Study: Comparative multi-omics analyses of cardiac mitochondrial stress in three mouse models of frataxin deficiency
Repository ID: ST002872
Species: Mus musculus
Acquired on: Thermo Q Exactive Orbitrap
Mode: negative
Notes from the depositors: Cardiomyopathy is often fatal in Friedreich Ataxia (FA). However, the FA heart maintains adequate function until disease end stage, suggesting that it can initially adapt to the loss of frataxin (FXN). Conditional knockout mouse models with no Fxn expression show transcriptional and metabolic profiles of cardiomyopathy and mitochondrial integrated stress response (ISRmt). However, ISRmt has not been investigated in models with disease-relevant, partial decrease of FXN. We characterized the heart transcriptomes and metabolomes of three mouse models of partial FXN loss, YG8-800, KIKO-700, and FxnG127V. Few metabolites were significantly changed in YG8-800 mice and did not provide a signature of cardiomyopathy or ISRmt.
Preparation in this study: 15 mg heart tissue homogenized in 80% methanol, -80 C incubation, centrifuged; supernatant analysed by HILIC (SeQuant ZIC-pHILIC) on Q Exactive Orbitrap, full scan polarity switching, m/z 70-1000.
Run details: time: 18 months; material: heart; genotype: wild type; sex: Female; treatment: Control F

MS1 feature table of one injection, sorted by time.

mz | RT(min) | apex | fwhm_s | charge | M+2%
207.066 | 4.91 | 1.6e4 | 68 | - | -
266.041 | 4.93 | 4.1e4 | 23 | - | -
159.085 | 4.93 | 1.8e4 | 9 | - | -
209.949 | 4.93 | 1.7e4 | 19 | - | -
168.836 | 4.95 | 4.5e4 | 34 | - | -
246.078 | 4.95 | 3.7e4 | 19 | - | -
193.070 | 4.95 | 1.9e4 | 17 | - | -
220.065 | 4.97 | 2.1e4 | 14 | - | -
413.178 | 4.99 | 1.4e5 | 14 | 1 | -
290.068 | 4.99 | 4.0e4 | 18 | - | -
164.028 | 4.99 | 1.7e4 | 13 | - | -
149.989 | 5.01 | 8.8e4 | 20 | - | -
149.989 | 5.01 | 7.2e4 | 35 | - | -
130.042 | 5.01 | 5.6e4 | 54 | - | -
269.081 | 5.01 | 4.4e4 | 16 | - | -
109.001 | 5.01 | 4.2e4 | 67 | - | -
238.087 | 5.01 | 3.5e4 | 18 | - | -
177.048 | 5.01 | 2.4e4 | 9 | - | -
79.957 | 5.01 | 2.3e4 | 15 | - | -
175.025 | 5.01 | 2.0e4 | 39 | - | -
97.041 | 5.01 | 2.0e4 | 29 | - | -
274.073 | 5.01 | 1.8e4 | 15 | - | -
195.077 | 5.01 | 1.6e4 | 8 | - | -
435.160 | 5.03 | 8.9e4 | 16 | 1 | -
207.085 | 5.03 | 3.4e4 | 16 | - | -
151.008 | 5.03 | 1.7e4 | 69 | - | -
119.030 | 5.03 | 1.6e4 | 132 | - | -
291.063 | 5.06 | 1.5e5 | 25 | - | -
264.044 | 5.06 | 1.1e5 | 26 | - | -
206.094 | 5.06 | 2.8e4 | 20 | - | -
198.041 | 5.06 | 2.0e4 | 26 | - | -
125.900 | 5.08 | 3.8e4 | 5 | - | -
364.075 | 5.08 | 2.5e4 | 18 | - | -
209.056 | 5.08 | 2.2e4 | 14 | - | -
370.091 | 5.10 | 1.8e4 | 10 | - | -
218.122 | 5.10 | 1.7e4 | 10 | - | -
288.089 | 5.12 | 9.0e4 | 24 | - | -
226.049 | 5.12 | 3.9e4 | 14 | - | -
177.048 | 5.12 | 2.4e4 | 7 | - | -
112.990 | 5.12 | 1.9e4 | 7 | - | -
143.054 | 5.12 | 1.6e4 | 16 | - | -
176.981 | 5.14 | 1.9e4 | 10 | - | -
183.041 | 5.14 | 1.7e4 | 10 | - | -
87.045 | 5.16 | 1.7e5 | 21 | - | -
473.182 | 5.16 | 1.5e5 | 12 | 1 | -
290.161 | 5.16 | 4.1e4 | 15 | - | -
250.093 | 5.16 | 4.0e4 | 16 | - | -
121.041 | 5.16 | 3.5e4 | 28 | - | -
109.010 | 5.16 | 2.0e4 | 15 | - | -
83.014 | 5.16 | 1.8e4 | 24 | - | -
199.061 | 5.16 | 1.8e4 | 59 | - | -
125.900 | 5.18 | 5.0e4 | 13 | - | -
186.150 | 5.18 | 4.2e4 | 13 | - | -
152.002 | 5.18 | 2.7e4 | 90 | - | -
234.976 | 5.18 | 2.5e4 | 45 | - | -
179.071 | 5.18 | 2.4e4 | 100 | - | -
110.044 | 5.18 | 2.1e4 | 10 | - | -
130.060 | 5.18 | 1.9e4 | 32 | - | -
144.038 | 5.18 | 1.7e4 | 18 | - | -
149.010 | 5.20 | 3.7e4 | 25 | - | -
215.994 | 5.20 | 2.4e4 | 67 | - | -
241.035 | 5.20 | 1.6e4 | 18 | - | -
188.002 | 5.22 | 6.6e4 | 16 | - | -
92.928 | 5.22 | 4.1e4 | 48 | - | -
230.140 | 5.22 | 2.7e4 | 16 | - | -
135.012 | 5.22 | 2.6e4 | 11 | - | -
145.014 | 5.22 | 2.5e4 | 215 | - | -
126.936 | 5.22 | 2.4e4 | 12 | - | -
209.045 | 5.24 | 1.0e5 | 16 | - | -
188.093 | 5.24 | 4.2e4 | 15 | - | -
202.108 | 5.24 | 3.1e4 | 17 | - | -
128.010 | 5.24 | 2.5e4 | 162 | - | -
147.066 | 5.24 | 2.5e4 | 46 | - | -
116.043 | 5.24 | 2.3e4 | 179 | - | -
181.050 | 5.24 | 2.1e4 | 23 | - | -
113.049 | 5.24 | 1.7e4 | 20 | - | -
158.118 | 5.26 | 7.3e4 | 17 | - | -
557.257 | 5.26 | 6.3e4 | 12 | - | -
100.961 | 5.26 | 5.5e4 | 133 | - | -
213.015 | 5.26 | 2.6e4 | 14 | - | -
82.972 | 5.26 | 2.3e4 | 38 | - | -
160.061 | 5.26 | 1.9e4 | 30 | - | -
134.042 | 5.28 | 1.3e5 | 11 | - | -
134.040 | 5.28 | 5.8e4 | 11 | - | -
239.140 | 5.28 | 2.8e4 | 80 | - | -
169.025 | 5.28 | 2.3e4 | 10 | - | -
101.981 | 5.28 | 1.6e4 | 8 | - | -
326.094 | 5.30 | 1.7e5 | 17 | - | -
190.054 | 5.30 | 1.2e5 | 12 | - | -
314.100 | 5.30 | 8.7e4 | 17 | - | -
326.084 | 5.30 | 8.5e4 | 16 | - | -
302.052 | 5.30 | 7.2e4 | 16 | - | -
288.072 | 5.30 | 5.1e4 | 14 | - | -
121.041 | 5.30 | 3.8e4 | 7 | - | -
302.043 | 5.30 | 3.2e4 | 17 | - | -
393.093 | 5.30 | 2.4e4 | 12 | - | -
115.023 | 5.30 | 2.3e4 | 23 | - | -
293.176 | 5.30 | 2.2e4 | 43 | - | -
174.019 | 5.30 | 1.9e4 | 14 | - | -
156.991 | 5.32 | 1.3e5 | 300 | - | -
142.020 | 5.32 | 1.2e5 | 260 | - | -
125.900 | 5.32 | 8.4e4 | 19 | - | -
309.096 | 5.32 | 7.1e4 | 18 | - | -
331.089 | 5.32 | 7.0e4 | 21 | - | -
137.987 | 5.32 | 5.4e4 | 28 | - | -
166.018 | 5.32 | 5.3e4 | 29 | - | -
541.172 | 5.32 | 4.2e4 | 27 | - | -
126.987 | 5.32 | 4.0e4 | 12 | - | -
152.986 | 5.32 | 3.8e4 | 11 | - | -
535.191 | 5.32 | 3.1e4 | 13 | - | -
329.064 | 5.32 | 3.1e4 | 12 | - | -
304.045 | 5.32 | 2.9e4 | 16 | - | -
85.004 | 5.32 | 2.7e4 | 37 | - | -
222.098 | 5.32 | 2.5e4 | 7 | - | -
191.046 | 5.32 | 2.2e4 | 76 | - | -
380.082 | 5.34 | 1.7e5 | 14 | - | -
302.048 | 5.34 | 9.3e4 | 18 | - | -
326.265 | 5.34 | 6.6e4 | 16 | - | -
408.101 | 5.34 | 5.4e4 | 19 | - | -
134.054 | 5.34 | 5.0e4 | 23 | - | -
305.060 | 5.34 | 4.6e4 | 10 | - | -
158.939 | 5.34 | 4.4e4 | 7 | - | -
325.960 | 5.34 | 4.1e4 | 13 | - | -
302.089 | 5.34 | 3.3e4 | 8 | - | -
143.021 | 5.34 | 2.9e4 | 154 | - | -
302.204 | 5.34 | 2.8e4 | 14 | - | -
185.045 | 5.34 | 2.6e4 | 69 | - | -
228.205 | 5.34 | 2.3e4 | 81 | - | -
364.067 | 5.36 | 4.9e4 | 18 | - | -
356.121 | 5.36 | 3.4e4 | 8 | - | -
155.010 | 5.36 | 2.9e4 | 254 | - | -
231.087 | 5.36 | 2.8e4 | 16 | - | -
267.086 | 5.38 | 1.3e5 | 17 | - | -
81.529 | 5.38 | 9.9e4 | 17 | - | -
445.147 | 5.38 | 7.7e4 | 12 | 1 | -
384.152 | 5.38 | 6.9e4 | 10 | - | -
430.095 | 5.38 | 5.3e4 | 21 | - | -
424.078 | 5.38 | 3.5e4 | 19 | - | -
370.074 | 5.38 | 3.3e4 | 16 | - | -
75.518 | 5.38 | 3.0e4 | 18 | - | -
165.041 | 5.38 | 2.6e4 | 6 | - | -
328.063 | 5.38 | 2.6e4 | 8 | - | -
555.168 | 5.38 | 2.4e4 | 12 | - | -
392.088 | 5.40 | 1.2e5 | 12 | - | -
366.014 | 5.40 | 1.1e5 | 23 | - | -
408.113 | 5.40 | 1.0e5 | 23 | - | -
107.036 | 5.40 | 8.3e4 | 16 | - | -
324.048 | 5.40 | 5.9e4 | 19 | - | -
229.039 | 5.40 | 4.0e4 | 8 | - | -
506.081 | 5.40 | 2.9e4 | 5 | - | -
381.085 | 5.40 | 2.6e4 | 11 | - | -
267.108 | 5.40 | 2.5e4 | 17 | - | -
134.042 | 5.42 | 1.2e5 | 19 | - | -
118.969 | 5.42 | 7.5e4 | 36 | - | -
166.054 | 5.42 | 2.8e4 | 115 | - | -
133.992 | 5.44 | 3.5e4 | 13 | - | -
194.013 | 5.44 | 3.5e4 | 13 | - | -
137.967 | 5.44 | 3.0e4 | 41 | - | -
198.975 | 5.44 | 2.1e4 | 21 | - | -
222.077 | 5.44 | 2.0e4 | 73 | - | -
141.067 | 5.44 | 2.0e4 | 26 | - | -
223.020 | 5.46 | 9.5e4 | 33 | - | -
121.041 | 5.46 | 3.3e4 | 17 | - | -
305.023 | 5.46 | 3.2e4 | 33 | - | -
246.981 | 5.46 | 2.7e4 | 49 | - | -
94.925 | 5.46 | 2.6e4 | 36 | - | -
137.010 | 5.46 | 2.6e4 | 40 | - | -
186.041 | 5.46 | 2.3e4 | 24 | - | -
302.089 | 5.46 | 2.3e4 | 5 | - | -
193.062 | 5.46 | 2.2e4 | 10 | - | -
277.144 | 5.46 | 2.1e4 | 34 | - | -
204.970 | 5.46 | 1.9e4 | 28 | - | -
125.007 | 5.46 | 1.6e4 | 15 | - | -
154.026 | 5.48 | 4.4e4 | 170 | - | -
264.109 | 5.48 | 2.6e4 | 13 | - | -
263.012 | 5.48 | 2.3e4 | 16 | - | -
273.091 | 5.48 | 2.2e4 | 18 | - | -
198.077 | 5.48 | 2.1e4 | 5 | - | -
175.025 | 5.48 | 1.9e4 | 29 | - | -
112.012 | 5.48 | 1.8e4 | 41 | - | -
197.042 | 5.50 | 1.2e5 | 15 | - | -
130.042 | 5.50 | 5.5e4 | 62 | - | -
406.051 | 5.50 | 2.4e4 | 11 | - | -
157.025 | 5.50 | 2.1e4 | 46 | - | -
241.035 | 5.50 | 2.0e4 | 19 | - | -
197.082 | 5.50 | 1.8e4 | 38 | - | -
210.044 | 5.52 | 1.3e5 | 14 | - | -
218.049 | 5.52 | 3.8e4 | 14 | - | -
172.021 | 5.52 | 3.6e4 | 16 | - | -
182.023 | 5.54 | 9.7e4 | 15 | - | -
143.991 | 5.54 | 9.0e4 | 48 | - | -
168.005 | 5.54 | 5.7e4 | 18 | - | -
206.067 | 5.54 | 2.4e4 | 19 | - | -
206.010 | 5.54 | 2.2e4 | 9 | - | -
144.111 | 5.54 | 2.1e4 | 11 | - | -
119.947 | 5.56 | 1.6e5 | 51 | - | -
170.024 | 5.56 | 9.5e4 | 16 | - | -
149.988 | 5.56 | 6.2e4 | 9 | - | -
121.944 | 5.56 | 5.5e4 | 31 | - | -
219.977 | 5.56 | 5.4e4 | 45 | - | -
176.981 | 5.56 | 2.9e4 | 83 | - | -
118.030 | 5.56 | 2.3e4 | 27 | - | -
135.056 | 5.56 | 2.0e4 | 104 | - | -
106.041 | 5.56 | 2.0e4 | 42 | - | -
187.134 | 5.56 | 1.8e4 | 30 | - | -
310.114 | 5.58 | 5.5e4 | 19 | - | -
194.955 | 5.58 | 4.2e4 | 22 | - | -
274.962 | 5.58 | 3.6e4 | 34 | - | -
185.057 | 5.58 | 2.4e4 | 79 | - | -
206.046 | 5.58 | 2.1e4 | 9 | - | -
112.988 | 5.60 | 5.7e4 | 8 | - | -
184.019 | 5.60 | 4.0e4 | 11 | - | -
334.187 | 5.60 | 3.3e4 | 18 | - | -
137.892 | 5.60 | 2.0e4 | 25 | - | -
174.041 | 5.60 | 2.0e4 | 26 | - | -
110.044 | 5.60 | 1.7e4 | 45 | - | -
171.041 | 5.60 | 1.6e4 | 6 | - | -
177.055 | 5.63 | 1.7e4 | 11 | - | -
210.008 | 5.65 | 2.9e4 | 15 | - | -
301.981 | 5.65 | 2.2e4 | 32 | - | -
251.114 | 5.65 | 1.9e4 | 16 | - | -
125.900 | 5.67 | 3.3e4 | 11 | - | -
214.049 | 5.67 | 3.2e4 | 14 | - | -
284.991 | 5.67 | 2.4e4 | 52 | - | -
374.992 | 5.67 | 2.3e4 | 52 | - | -
178.072 | 5.69 | 3.4e4 | 14 | - | -
194.049 | 5.69 | 3.2e4 | 20 | - | -
188.071 | 5.69 | 3.2e4 | 14 | - | -
239.067 | 5.69 | 1.6e4 | 10 | - | -
114.936 | 5.71 | 1.5e5 | 19 | - | -
149.988 | 5.71 | 6.5e4 | 18 | - | -
149.989 | 5.71 | 5.7e4 | 8 | - | -
109.000 | 5.71 | 3.8e4 | 39 | - | -
204.088 | 5.71 | 3.1e4 | 39 | - | -
177.047 | 5.71 | 2.3e4 | 38 | - | -
160.061 | 5.71 | 1.9e4 | 29 | - | -
168.914 | 5.71 | 1.8e4 | 17 | - | -
231.087 | 5.71 | 1.6e4 | 42 | - | -
112.982 | 5.71 | 1.6e4 | 18 | - | -
109.034 | 5.71 | 1.6e4 | 24 | - | -
186.113 | 5.73 | 3.4e4 | 13 | - | -
132.900 | 5.73 | 2.8e4 | 40 | - | -
193.062 | 5.75 | 1.8e4 | 23 | - | -
338.998 | 5.75 | 1.6e4 | 18 | - | -
193.050 | 5.75 | 1.6e4 | 8 | - | -
146.028 | 5.77 | 3.0e4 | 14 | - | -
332.073 | 5.77 | 2.6e4 | 14 | - | -
167.071 | 5.77 | 2.2e4 | 38 | - | -
84.991 | 5.80 | 2.2e4 | 138 | - | -
174.019 | 5.80 | 1.8e4 | 43 | - | -
178.978 | 5.80 | 1.6e4 | 14 | - | -
268.140 | 5.82 | 2.9e4 | 15 | - | -
113.049 | 5.82 | 2.6e4 | 19 | - | -
150.948 | 5.82 | 1.7e4 | 14 | - | -
254.015 | 5.84 | 2.1e4 | 17 | - | -
130.014 | 5.84 | 2.1e4 | 40 | - | -
152.012 | 5.84 | 2.0e4 | 34 | - | -
202.051 | 5.84 | 2.0e4 | 18 | - | -
256.996 | 5.84 | 1.9e4 | 47 | - | -
176.039 | 5.86 | 9.9e4 | 17 | - | -
125.900 | 5.86 | 3.8e4 | 15 | - | -
208.119 | 5.86 | 2.9e4 | 14 | - | -
356.964 | 5.86 | 2.1e4 | 24 | - | -
170.833 | 5.86 | 1.8e4 | 23 | - | -
190.072 | 5.92 | 4.7e4 | 16 | - | -
148.023 | 5.92 | 1.9e4 | 38 | - | -
147.946 | 5.95 | 2.1e4 | 37 | - | -
120.066 | 5.95 | 1.9e4 | 14 | - | -
166.994 | 5.95 | 1.7e4 | 32 | - | -
149.989 | 5.97 | 6.1e4 | 29 | - | -
184.038 | 5.97 | 2.2e4 | 11 | - | -
125.900 | 5.99 | 3.9e4 | 5 | - | -
193.035 | 5.99 | 2.3e4 | 129 | - | -
197.045 | 5.99 | 2.1e4 | 125 | - | -
183.077 | 5.99 | 1.6e4 | 9 | - | -
148.061 | 6.01 | 1.8e5 | 21 | - | -
121.041 | 6.01 | 3.3e4 | 34 | - | -
144.103 | 6.01 | 2.6e4 | 15 | - | -
195.066 | 6.01 | 2.2e4 | 77 | - | -
383.024 | 6.01 | 2.1e4 | 16 | - | -
207.066 | 6.01 | 1.9e4 | 13 | - | -
172.134 | 6.01 | 1.7e4 | 11 | - | -
407.068 | 6.03 | 5.5e4 | 18 | - | -
244.059 | 6.03 | 3.9e4 | 18 | - | -
216.124 | 6.03 | 2.5e4 | 13 | - | -
429.050 | 6.03 | 2.4e4 | 49 | - | -
303.018 | 6.03 | 2.1e4 | 15 | - | -
125.061 | 6.03 | 1.9e4 | 35 | - | -
385.074 | 6.03 | 1.9e4 | 13 | - | -
306.040 | 6.03 | 1.6e4 | 11 | - | -
114.936 | 6.05 | 1.3e5 | 119 | - | -
124.007 | 6.05 | 8.5e4 | 49 | - | -
357.055 | 6.05 | 3.0e4 | 16 | - | -
158.118 | 6.05 | 2.8e4 | 13 | - | -
279.023 | 6.05 | 2.5e4 | 14 | - | -
191.035 | 6.05 | 2.2e4 | 92 | - | -
280.036 | 6.05 | 2.0e4 | 10 | - | -
205.035 | 6.05 | 1.6e4 | 10 | - | -
133.992 | 6.07 | 1.2e5 | 15 | - | -
301.021 | 6.07 | 6.5e4 | 16 | - | -
264.145 | 6.07 | 2.9e4 | 18 | - | -
509.113 | 6.07 | 2.4e4 | 9 | - | -
164.028 | 6.07 | 2.2e4 | 19 | - | -
198.077 | 6.07 | 2.0e4 | 80 | - | -
347.047 | 6.07 | 2.0e4 | 11 | - | -
205.025 | 6.07 | 1.8e4 | 20 | - | -
158.939 | 6.07 | 1.8e4 | 11 | - | -
487.132 | 6.09 | 7.8e4 | 14 | 1 | -
311.049 | 6.09 | 3.4e4 | 16 | - | -
328.040 | 6.09 | 3.4e4 | 18 | - | -
144.038 | 6.09 | 2.0e4 | 28 | - | -
180.033 | 6.11 | 6.5e4 | 14 | - | -
360.998 | 6.11 | 4.4e4 | 21 | - | -
147.066 | 6.11 | 3.9e4 | 24 | - | -
378.061 | 6.11 | 2.7e4 | 11 | - | -
132.038 | 6.11 | 2.0e4 | 33 | - | -
157.025 | 6.11 | 1.7e4 | 40 | - | -
200.056 | 6.13 | 7.2e4 | 20 | - | -
401.051 | 6.13 | 4.7e4 | 16 | - | -
341.039 | 6.13 | 3.3e4 | 14 | - | -
483.054 | 6.13 | 3.0e4 | 16 | - | -
341.084 | 6.13 | 2.9e4 | 14 | - | -
279.052 | 6.13 | 1.9e4 | 14 | - | -
306.076 | 6.13 | 1.8e4 | 16 | - | -
277.144 | 6.15 | 1.9e4 | 42 | - | -
345.030 | 6.15 | 1.6e4 | 16 | - | -
148.906 | 6.18 | 1.4e5 | 20 | - | -
195.087 | 6.18 | 5.9e4 | 12 | - | -
145.025 | 6.18 | 2.0e4 | 12 | - | -
128.018 | 6.18 | 1.9e4 | 48 | - | -
93.009 | 6.18 | 1.9e4 | 10 | - | -
193.062 | 6.18 | 1.6e4 | 9 | - | -
299.161 | 6.20 | 3.1e4 | 21 | - | -
265.114 | 6.20 | 1.9e4 | 6 | - | -
186.077 | 6.20 | 1.8e4 | 11 | - | -
213.124 | 6.22 | 1.1e5 | 14 | - | -
263.117 | 6.22 | 5.1e4 | 12 | - | -
114.030 | 6.22 | 3.0e4 | 94 | - | -
273.146 | 6.24 | 1.2e5 | 14 | 1 | -
150.001 | 6.24 | 9.5e4 | 91 | - | -
177.023 | 6.24 | 3.0e4 | 12 | - | -
121.041 | 6.24 | 2.9e4 | 37 | - | -
177.048 | 6.24 | 2.9e4 | 53 | - | -
169.025 | 6.24 | 2.3e4 | 116 | - | -
186.041 | 6.26 | 1.8e4 | 26 | - | -
155.108 | 6.26 | 1.7e4 | 11 | - | -
137.010 | 6.26 | 1.6e4 | 10 | - | -
245.077 | 6.28 | 2.9e4 | 14 | - | -
179.056 | 6.28 | 2.1e4 | 43 | - | -
228.205 | 6.28 | 1.6e4 | 30 | - | -
379.100 | 6.30 | 5.4e4 | 9 | - | -
190.965 | 6.30 | 2.5e4 | 19 | - | -
220.119 | 6.32 | 2.5e4 | 14 | - | -
138.039 | 6.32 | 1.9e4 | 10 | - | -
113.027 | 6.32 | 1.9e4 | 47 | - | -
156.005 | 6.34 | 1.8e5 | 180 | - | -
202.108 | 6.34 | 1.0e5 | 13 | - | -
211.036 | 6.34 | 2.3e4 | 135 | - | -
109.034 | 6.34 | 2.0e4 | 32 | - | -
135.073 | 6.34 | 1.8e4 | 9 | - | -
215.996 | 6.36 | 5.2e4 | 13 | - | -
173.005 | 6.36 | 4.0e4 | 13 | - | -
109.001 | 6.36 | 3.7e4 | 23 | - | -
329.085 | 6.36 | 3.5e4 | 21 | - | -
154.993 | 6.36 | 2.2e4 | 91 | - | -
107.025 | 6.36 | 2.1e4 | 18 | - | -
237.008 | 6.36 | 1.8e4 | 5 | - | -
171.008 | 6.38 | 1.1e5 | 14 | - | -
136.028 | 6.38 | 8.3e4 | 14 | - | -
194.049 | 6.38 | 6.7e4 | 14 | - | -
194.987 | 6.38 | 5.3e4 | 18 | - | -
274.993 | 6.38 | 4.0e4 | 18 | - | -
215.965 | 6.38 | 2.7e4 | 18 | - | -
218.037 | 6.38 | 2.1e4 | 13 | - | -
234.956 | 6.38 | 2.1e4 | 8 | - | -
268.976 | 6.38 | 2.0e4 | 6 | - | -
297.999 | 6.38 | 1.7e4 | 6 | - | -
164.028 | 6.38 | 1.6e4 | 20 | - | -
180.879 | 6.40 | 6.6e4 | 25 | - | -
203.019 | 6.40 | 3.9e4 | 18 | - | -
155.906 | 6.40 | 3.9e4 | 11 | - | -
142.953 | 6.40 | 2.3e4 | 9 | - | -
369.038 | 6.40 | 1.9e4 | 6 | - | -
206.046 | 6.40 | 1.7e4 | 21 | - | -
171.041 | 6.40 | 1.6e4 | 23 | - | -
178.880 | 6.43 | 1.6e5 | 25 | - | -
158.901 | 6.43 | 1.0e5 | 11 | - | -
375.054 | 6.43 | 5.3e4 | 13 | - | -
231.992 | 6.43 | 4.8e4 | 10 | - | -
135.036 | 6.43 | 4.5e4 | 15 | - | -
109.008 | 6.43 | 4.0e4 | 78 | - | -
159.896 | 6.43 | 3.1e4 | 11 | - | -
451.041 | 6.43 | 2.8e4 | 10 | - | -
177.048 | 6.43 | 2.7e4 | 53 | - | -
277.043 | 6.43 | 2.4e4 | 13 | - | -
162.982 | 6.43 | 2.3e4 | 143 | - | -
157.013 | 6.43 | 2.2e4 | 21 | - | -
183.007 | 6.43 | 2.0e4 | 10 | - | -
166.026 | 6.43 | 2.0e4 | 22 | - | -
232.999 | 6.43 | 1.8e4 | 9 | - | -
